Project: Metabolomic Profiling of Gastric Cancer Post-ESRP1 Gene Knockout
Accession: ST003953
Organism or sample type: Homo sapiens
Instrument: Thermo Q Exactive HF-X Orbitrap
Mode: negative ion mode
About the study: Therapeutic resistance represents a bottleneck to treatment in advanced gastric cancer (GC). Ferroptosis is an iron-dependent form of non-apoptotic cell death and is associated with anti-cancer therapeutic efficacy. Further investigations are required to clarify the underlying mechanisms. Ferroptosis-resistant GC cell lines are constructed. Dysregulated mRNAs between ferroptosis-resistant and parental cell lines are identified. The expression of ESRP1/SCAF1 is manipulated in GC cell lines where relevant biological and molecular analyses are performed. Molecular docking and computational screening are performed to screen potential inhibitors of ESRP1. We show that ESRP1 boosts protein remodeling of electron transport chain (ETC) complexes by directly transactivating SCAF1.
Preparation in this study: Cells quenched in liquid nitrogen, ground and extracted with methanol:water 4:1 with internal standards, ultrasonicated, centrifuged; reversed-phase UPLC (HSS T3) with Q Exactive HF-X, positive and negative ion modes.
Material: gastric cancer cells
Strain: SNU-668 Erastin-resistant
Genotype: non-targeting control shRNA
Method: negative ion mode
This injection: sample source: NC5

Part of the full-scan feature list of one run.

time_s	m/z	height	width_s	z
449	479.7914	7.8e5	5	-
449	140.9491	7.7e5	8	-
449	296.7934	7.7e5	6	-
449	406.7797	7.3e5	4	-
449	218.8712	6.8e5	8	-
449	318.8021	6.3e5	3	-
449	164.8743	5.0e5	9	-
449	373.8424	5.0e5	2	-
449	281.9256	4.6e5	4	-
449	460.7182	4.5e5	2	-
449	262.7555	4.2e5	5	-
450	208.9050	2.3e6	14	-
450	301.7691	1.7e6	5	-
450	306.7601	9.7e5	6	-
450	130.8606	8.9e5	6	-
450	140.8872	8.4e5	13	-
450	308.7734	7.5e5	7	-
450	118.9297	7.3e5	12	-
450	406.7169	6.9e5	4	-
450	374.8272	6.7e5	6	-
450	299.7721	6.6e5	6	-
450	396.7505	6.4e5	6	-
450	372.8298	5.9e5	6	-
450	471.7601	4.4e5	4	-
450	298.7713	1.8e6	6	-
450	324.7257	1.7e6	8	-
450	328.7632	1.6e6	7	1
450	290.8022	1.1e6	10	-
450	138.8897	1.0e6	8	-
450	260.8470	1.0e6	11	-
450	206.7885	9.7e5	9	-
450	258.7619	9.6e5	4	-
450	332.7577	8.5e5	6	-
450	326.7661	7.2e5	5	-
450	270.8758	7.0e5	9	-
450	293.8001	6.6e5	4	-
450	327.7874	6.6e5	7	-
450	390.7162	6.2e5	6	-
450	157.8707	5.8e5	9	-
450	426.6804	5.7e5	6	-
450	469.7627	4.6e5	4	-
451	316.7372	1.9e6	7	1
451	319.7351	1.6e6	7	-
451	323.7293	1.4e6	6	-
451	258.8498	1.0e6	9	-
451	398.7478	8.1e5	4	-
451	326.7232	7.7e5	6	-
451	424.6829	7.6e5	5	-
451	260.7585	7.5e5	6	-
451	204.7909	7.2e5	9	-
451	388.7191	7.1e5	5	-
451	221.0815	4.0e5	12	-
451	132.8571	3.6e5	9	-
451	282.7703	1.9e6	8	-
451	294.7962	1.3e6	10	1
451	135.8938	1.1e6	15	-
451	378.6901	9.0e5	6	-
451	198.8761	8.8e5	12	-
451	310.7704	8.2e5	6	-
451	345.7533	8.1e5	8	-
451	252.8152	7.7e5	10	-
451	342.7864	7.6e5	5	-
451	364.7982	7.3e5	5	-
451	303.8290	6.0e5	2	-
451	157.9434	5.8e5	9	-
451	262.8440	5.2e5	8	-
451	472.6130	4.0e5	2	-
451	408.7140	3.6e5	7	-
452	260.8633	2.1e6	10	-
452	250.8182	1.5e6	9	-
452	144.8688	1.4e6	15	-
452	265.8542	1.1e6	7	-
452	288.8787	1.1e6	9	-
452	160.8050	9.6e5	7	-
452	329.7844	6.3e5	6	-
452	366.7953	5.3e5	6	-
452	142.9212	5.1e5	9	-
452	132.8992	5.0e5	12	-
452	349.7476	4.7e5	8	-
452	171.8879	4.6e5	6	-
452	272.8091	4.1e5	3	-
452	334.7123	3.8e5	4	-
452	356.7669	3.5e5	4	-
452	227.8095	3.0e6	9	-
452	110.8979	2.4e6	17	-
452	154.8976	2.3e6	12	-
452	292.7992	1.6e6	10	-
452	380.6872	7.8e5	5	-
452	128.8649	7.7e5	7	-
452	347.7505	7.5e5	5	-
452	250.8346	5.6e5	7	-
452	184.8801	3.4e5	8	-
453	186.9240	2.7e6	11	-
453	223.8153	2.1e6	9	-
453	284.7674	1.7e6	9	1
453	249.8336	1.7e6	10	-
453	253.8279	1.6e6	8	-
453	280.7733	8.0e5	6	-
453	196.8789	6.7e5	13	-
453	210.9022	6.1e5	11	-
453	148.8629	4.4e5	13	-
453	343.7563	4.1e5	7	-
453	296.7473	4.1e5	5	-
453	158.9193	3.5e5	11	-
453	112.8950	3.4e5	14	-
453	396.6612	3.4e5	4	-
453	136.8907	2.7e6	13	-
453	132.8668	2.2e6	13	-
453	134.8640	1.6e6	13	-
453	146.8658	1.4e6	14	-
453	176.8855	1.0e6	6	-
453	300.7417	8.6e5	7	-
453	240.7892	7.7e5	5	-
453	160.8330	6.2e5	5	-
453	376.6929	5.6e5	7	-
453	244.9380	5.1e5	4	-
453	336.7093	4.6e5	3	-
453	256.8354	4.5e5	9	-
453	180.8796	4.3e5	8	-
453	242.9401	3.7e5	3	-
453	157.9146	3.6e5	3	-
453	311.9744	3.5e5	3	-
453	246.8062	2.9e5	2	-
454	251.8307	2.0e6	10	-
454	156.8947	1.7e6	13	-
454	286.8814	1.0e6	10	-
454	178.8826	8.6e5	5	-
454	298.7444	8.4e5	8	-
454	175.8390	6.2e5	10	-
454	130.8617	6.2e5	7	-
454	128.9192	5.8e5	4	-
454	283.7714	4.2e5	5	-
454	489.8205	3.1e5	5	-
454	156.8649	1.3e6	12	-
454	248.8210	9.0e5	10	-
454	91.0183	6.9e5	14	-
454	157.9140	3.8e5	13	-
454	279.9289	3.6e5	2	-
455	162.8782	8.5e5	12	-
455	138.9513	8.2e5	11	-
455	242.7863	5.3e5	7	-
455	182.9764	5.1e5	9	-
455	256.9019	4.0e5	7	-
455	232.9105	3.8e5	9	-
455	236.8444	2.8e5	6	-
455	182.9466	4.4e5	9	-
455	184.9435	4.2e5	3	-
455	394.6648	3.9e5	6	-
456	154.8679	2.1e6	12	-
456	195.7994	4.3e5	6	-
456	168.8536	3.7e5	9	-
456	186.9144	3.5e5	9	-
456	144.0657	3.3e5	5	-
457	151.8732	1.0e6	11	-
457	197.8613	7.7e5	4	-
457	173.8419	5.6e5	12	-
457	256.7621	3.2e5	7	-
457	200.8731	3.0e5	2	-
457	176.8358	1.5e6	12	-
457	152.8711	5.1e5	11	-
457	188.8472	4.0e5	11	-
458	136.8620	6.6e5	13	-
458	199.7542	4.5e5	5	-
458	380.9047	3.0e5	5	-
458	374.8273	3.3e5	4	-
458	199.8152	3.0e5	2	-
458	184.8676	2.8e5	6	-
459	195.8629	8.1e5	20	-
459	167.8360	7.9e5	13	-
459	403.9287	5.0e5	8	-
459	210.8507	4.2e5	14	-
459	371.8765	2.9e5	7	-
459	244.9399	2.8e5	3	-
459	183.9262	2.8e5	10	-
459	169.8332	9.2e5	12	-
459	171.8307	5.5e5	7	-
461	200.8732	3.2e5	3	-
461	197.7574	1.1e6	8	-
461	197.7965	6.8e5	11	-
461	170.8465	5.4e5	16	-
461	128.8647	3.1e5	8	-
461	90.9986	2.9e5	5	-
462	195.7997	5.3e5	12	-
462	195.8018	3.8e5	3	-
462	162.8008	3.7e5	13	-
462	235.9356	2.9e5	6	-
463	99.9247	4.2e5	17	-
463	197.8610	8.3e5	7	-
463	199.7544	4.5e5	5	-
463	195.8209	3.4e5	7	-
463	160.8802	3.1e5	9	-
464	163.8965	1.3e6	18	-
465	387.9399	3.8e5	9	-
465	256.9022	3.0e5	4	-
467	96.9590	3.0e6	8	-
467	91.0059	3.3e5	3	-
467	197.8221	2.8e5	7	-
467	197.7968	5.8e5	12	-
468	130.0863	1.7e6	23	-
468	144.9225	4.7e5	9	-
